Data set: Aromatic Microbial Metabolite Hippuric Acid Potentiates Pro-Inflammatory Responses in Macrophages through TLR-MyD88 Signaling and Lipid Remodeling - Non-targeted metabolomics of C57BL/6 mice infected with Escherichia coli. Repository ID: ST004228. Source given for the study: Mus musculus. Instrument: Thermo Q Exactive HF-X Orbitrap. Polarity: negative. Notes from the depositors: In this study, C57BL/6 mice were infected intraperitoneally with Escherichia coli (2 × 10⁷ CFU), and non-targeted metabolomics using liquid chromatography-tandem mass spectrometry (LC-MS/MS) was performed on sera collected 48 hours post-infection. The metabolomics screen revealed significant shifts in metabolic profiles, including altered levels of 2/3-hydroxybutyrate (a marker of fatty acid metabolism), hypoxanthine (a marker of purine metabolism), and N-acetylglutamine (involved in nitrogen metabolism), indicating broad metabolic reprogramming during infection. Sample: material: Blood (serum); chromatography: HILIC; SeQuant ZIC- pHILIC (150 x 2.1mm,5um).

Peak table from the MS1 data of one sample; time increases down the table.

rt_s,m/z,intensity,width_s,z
418,234.9211,2.2e5,27,-
418,208.9398,1.9e5,32,-
418,290.9058,1.8e5,33,-
420,129.0920,2.6e6,6,-
420,76.9700,8.7e5,20,-
420,310.9021,2.3e5,23,-
421,209.9342,3.1e6,11,-
421,134.8946,2.2e6,20,-
421,84.0091,1.4e6,21,-
421,211.9312,1.1e6,35,1
421,96.9769,5.2e5,11,-
421,364.8892,4.7e5,29,1
421,178.0543,4.6e5,9,-
421,166.0511,3.2e5,17,-
421,166.8366,2.9e5,38,-
421,515.1039,1.7e5,34,-
421,363.9716,1.7e5,39,-
422,288.9090,2.3e6,33,-
422,94.9251,2.3e6,15,-
422,188.0928,9.0e5,36,-
422,287.9116,7.0e5,35,1
422,187.0975,5.7e5,8,-
422,306.0129,4.2e5,44,-
422,234.9212,2.7e5,14,-
422,123.0216,1.9e5,53,-
422,457.1453,1.7e5,52,-
422,136.8629,1.3e5,10,-
422,308.0575,1.1e5,29,-
423,316.9021,1.5e5,27,-
423,215.0328,1.4e5,38,-
424,212.9284,5.9e5,38,-
424,392.8828,1.6e5,36,-
424,170.1015,1.4e5,29,-
424,160.8420,1.4e5,10,-
424,389.8895,1.0e5,25,-
425,178.0542,4.7e5,6,-
425,94.9792,3.4e5,7,-
425,279.2330,1.4e5,9,-
425,417.1799,1.1e5,39,-
425,573.0626,1.0e5,17,-
425,139.0164,9.3e4,34,-
426,138.0195,4.8e6,5,-
426,143.1076,4.6e6,11,-
426,330.9189,4.2e6,35,1
426,312.9084,3.7e6,39,1
426,129.0920,2.3e6,14,-
426,329.9226,1.0e6,35,-
426,210.9385,3.5e5,37,-
426,134.8647,2.9e5,51,-
426,144.8662,2.1e5,34,-
426,208.9300,1.8e5,20,-
426,146.8633,1.4e5,25,-
426,358.9123,1.2e5,33,-
427,112.9855,1.5e6,6,-
427,164.8378,2.7e5,37,-
427,292.8915,2.3e5,32,-
427,334.9128,1.8e5,32,-
427,94.9822,1.4e5,11,-
427,228.0466,9.8e4,11,-
429,84.0090,1.3e6,15,-
429,311.9120,9.3e5,36,-
429,132.8677,4.6e5,54,-
429,259.9207,4.2e5,35,1
429,390.8857,3.9e5,25,1
429,260.9177,2.4e5,35,-
430,219.1754,3.4e6,14,-
430,196.0648,3.1e6,24,1
430,94.9251,3.1e6,10,-
430,248.0542,2.6e6,44,1
430,258.9210,2.6e6,36,-
430,304.0158,5.4e5,44,-
430,315.9048,3.0e5,36,-
430,199.9539,2.4e5,26,-
430,406.9023,1.7e5,34,-
430,434.8926,1.2e5,35,-
431,169.0982,1.5e6,26,-
431,276.9316,1.1e6,36,-
431,257.9247,5.9e5,36,-
431,380.9052,3.4e5,35,-
431,205.0748,2.3e5,33,-
431,277.9311,1.9e5,35,-
431,278.9285,1.1e5,27,-
431,301.9316,1.1e5,21,-
432,87.0451,3.4e6,5,-
432,96.9767,4.6e5,6,-
432,275.9352,2.8e5,36,-
432,98.9642,2.5e5,5,-
432,152.8836,2.2e5,37,-
432,168.8319,1.9e5,36,-
432,192.0513,1.8e5,7,-
432,134.9432,1.3e5,29,-
432,200.8062,1.2e5,33,-
432,156.0432,1.2e5,33,-
432,421.9303,9.3e4,36,-
433,92.9280,4.3e6,35,-
433,252.9416,1.3e6,34,-
433,234.9311,5.2e5,39,-
433,197.9579,3.9e5,36,-
433,78.9590,2.7e5,36,-
433,356.9153,2.5e5,33,-
433,379.9089,1.9e5,34,-
433,233.9346,1.6e5,34,-
433,81.9701,1.5e5,9,-
433,82.9719,1.4e5,19,-
433,207.0719,1.1e5,21,-
434,101.0607,4.5e6,11,-
434,440.8721,4.3e5,35,-
434,517.1006,1.3e5,27,-
434,250.0500,1.3e5,26,-
434,118.0509,1.2e5,30,-
434,308.0098,1.1e5,25,-
434,575.0595,1.1e5,30,-
434,381.9052,1.0e5,38,-
434,174.9641,9.4e4,23,-
435,157.1233,4.1e6,5,-
435,198.9543,1.5e6,34,-
435,247.0605,5.0e5,45,-
435,439.8758,2.6e5,30,-
435,110.8989,2.3e5,21,-
436,134.8945,2.9e6,11,-
436,129.0920,2.1e6,7,-
436,132.9461,4.1e5,26,-
436,251.9452,3.5e5,34,-
436,174.9468,3.4e5,33,-
436,236.9280,2.9e5,35,-
436,108.9018,2.6e5,34,-
436,136.8629,1.3e5,16,-
436,458.8831,1.0e5,25,-
438,122.0854,1.8e6,10,-
438,254.9386,5.2e5,34,-
438,253.9417,2.1e5,33,-
438,168.0334,1.9e5,6,-
438,361.9746,1.9e5,36,-
438,198.0607,1.5e5,32,-
438,88.0040,1.1e5,55,-
438,442.8687,9.6e4,17,-
438,137.0242,9.5e4,33,-
438,200.9511,9.5e4,29,-
439,70.9460,1.7e6,15,-
439,72.9431,1.7e6,16,-
439,333.9156,2.9e5,34,-
439,158.0620,2.3e5,8,-
439,302.9279,1.9e5,29,-
440,157.1233,3.9e6,6,-
440,74.9401,3.4e5,21,-
440,235.9311,1.0e5,35,-
440,123.9491,9.5e4,16,-
441,143.1076,4.2e6,10,-
441,115.0763,4.1e6,7,-
441,100.9709,2.7e5,32,-
441,150.8865,2.0e5,36,-
441,518.8497,1.3e5,33,-
442,138.0325,1.5e5,27,-
442,98.9585,1.4e5,11,-
442,195.9760,1.3e5,17,-
442,97.2483,1.1e5,11,-
442,96.6923,1.1e5,28,-
442,144.8695,1.0e5,24,-
443,129.0920,1.9e6,6,-
443,112.9855,1.5e6,19,-
443,80.9748,3.5e5,30,-
443,96.9775,3.3e5,10,-
443,134.8661,2.0e5,45,-
443,87.9726,1.6e5,20,-
443,280.1319,1.3e5,8,-
444,174.9566,1.4e6,32,-
444,84.0090,1.2e6,6,-
444,97.9730,1.1e6,30,-
444,156.9460,2.9e5,34,-
444,140.9757,2.4e5,18,-
444,142.9727,2.0e5,17,-
444,96.9640,2.0e5,11,-
444,89.9696,1.8e5,12,-
444,441.8720,1.6e5,34,-
444,355.9191,1.5e5,6,-
445,72.9431,2.1e6,6,-
445,70.9460,2.1e6,11,-
445,96.9716,1.0e6,8,-
445,96.9222,4.6e5,11,-
445,96.9618,3.7e5,5,-
445,96.9790,1.6e5,3,-
447,98.9737,7.2e5,7,-
447,166.8347,3.9e5,37,-
447,98.9685,2.6e5,10,-
447,156.0465,1.6e5,7,-
448,162.8424,1.2e6,37,-
448,120.0697,1.1e6,9,-
448,164.8394,1.1e6,37,-
448,96.9722,3.3e5,12,-
448,98.9693,1.4e5,5,-
448,139.0165,1.1e5,8,-
448,98.9748,9.5e4,6,-
449,115.0764,5.3e6,6,-
449,130.9572,4.1e6,6,-
449,134.8946,3.9e6,15,-
449,165.8372,4.8e5,44,-
449,163.8402,4.4e5,45,-
449,208.9404,1.8e5,24,-
449,132.9001,1.8e5,15,-
449,366.8862,1.7e5,26,-
